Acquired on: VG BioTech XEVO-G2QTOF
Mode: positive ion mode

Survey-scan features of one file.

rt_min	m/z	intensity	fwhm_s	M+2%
3.34	169.975	3.8e2	2	-
3.34	502.250	3.7e2	1	-
3.35	154.989	3.2e2	1	-
3.35	534.198	5.1e2	1	-
3.35	256.153	5.3e2	3	-
3.35	578.263	4.4e2	2	-
3.35	186.956	4.1e2	2	-
3.36	169.979	3.6e2	1	-
3.36	110.017	3.3e2	1	-
3.36	291.178	5.2e2	1	-
3.36	709.195	5.0e2	2	-
3.36	502.267	3.5e2	1	-
3.36	212.161	6.2e2	1	-
3.37	470.649	3.2e2	1	-
3.37	450.044	3.1e2	1	-
3.38	374.082	3.6e2	1	-
3.38	400.167	7.8e2	1	-
3.38	398.151	7.9e2	1	-
3.38	543.133	4.2e2	2	-
3.39	709.198	4.5e2	2	-
3.39	398.140	7.3e2	1	-
3.39	763.104	4.9e2	1	-
3.39	1117.216	3.5e2	1	-
3.39	763.127	4.5e2	1	-
3.39	371.115	3.3e2	2	-
3.39	1114.194	3.3e2	1	-
3.39	180.039	8.5e2	1	-
3.39	111.044	4.9e2	3	-
3.39	372.126	3.8e2	1	-
3.39	394.054	3.8e2	1	-
3.39	288.016	3.7e2	1	-
3.39	601.085	3.2e2	3	-
3.39	760.096	8.3e2	3	-
3.39	145.027	7.3e2	1	-
3.39	175.059	6.9e2	3	-
3.39	470.154	6.0e2	4	-
3.39	1116.205	5.4e2	1	-
3.39	515.118	4.1e2	2	-
3.40	129.055	5.9e2	3	-
3.40	270.005	4.6e2	1	-
3.40	139.039	7.9e2	3	-
3.40	157.047	6.8e2	1	-
3.40	395.060	5.3e2	1	-
3.40	763.114	5.5e2	1	-
3.40	145.030	4.0e2	2	-
3.40	209.159	3.5e2	1	-
3.40	408.016	5.4e2	1	-
3.40	760.113	4.5e2	1	-
3.40	559.600	4.1e2	1	-
3.40	395.049	3.2e2	1	-
3.41	559.618	5.1e2	1	-
3.41	707.173	4.9e2	1	-
3.41	1117.186	3.5e2	1	-
3.41	1115.191	3.5e2	1	-
3.41	375.066	3.1e2	1	-
3.41	157.049	7.1e2	4	-
3.41	398.145	8.4e2	1	-
3.42	761.088	4.3e2	3	-
3.42	374.079	3.8e2	1	-
3.42	1116.216	3.3e2	1	-
3.42	709.185	3.1e2	1	-
3.42	175.062	3.7e2	1	-
3.43	392.045	5.7e2	1	-
3.43	288.016	3.8e2	1	-
3.43	470.155	6.5e2	1	-
3.43	534.196	3.4e2	3	-
3.43	534.209	3.8e2	1	-
3.43	370.111	7.4e2	1	-
3.43	130.967	5.8e2	2	-
3.44	175.076	5.5e2	1	-
3.44	186.955	4.3e2	1	-
3.44	341.129	4.5e2	2	-
3.44	342.144	3.1e2	2	-
3.45	111.019	4.0e2	2	-
3.45	140.107	4.1e2	3	-
3.45	393.047	4.2e2	1	-
3.45	175.074	3.8e2	0	-
3.45	177.054	3.6e2	3	-
3.46	135.114	4.6e2	1	-
3.46	355.102	7.8e2	1	-
3.46	190.133	3.3e2	2	-
3.46	387.196	6.5e2	1	-
3.46	611.158	4.5e2	1	-
3.46	242.158	3.6e2	2	-
3.46	135.119	4.3e2	1	-
3.46	147.117	4.3e2	1	-
3.47	179.139	3.5e2	1	-
3.47	135.115	6.6e2	1	-
3.47	341.136	5.4e2	1	-
3.47	123.080	3.7e2	3	-
3.47	242.166	3.1e2	1	-
3.47	119.084	3.8e2	1	-
3.47	709.204	3.1e2	1	-
3.48	130.965	5.6e2	1	-
3.48	165.126	3.8e2	1	-
3.48	571.181	6.1e2	1	-
3.48	163.111	8.2e2	3	-
3.48	161.132	7.4e2	3	-
3.48	325.072	3.8e2	1	-
3.48	95.085	3.6e2	2	-
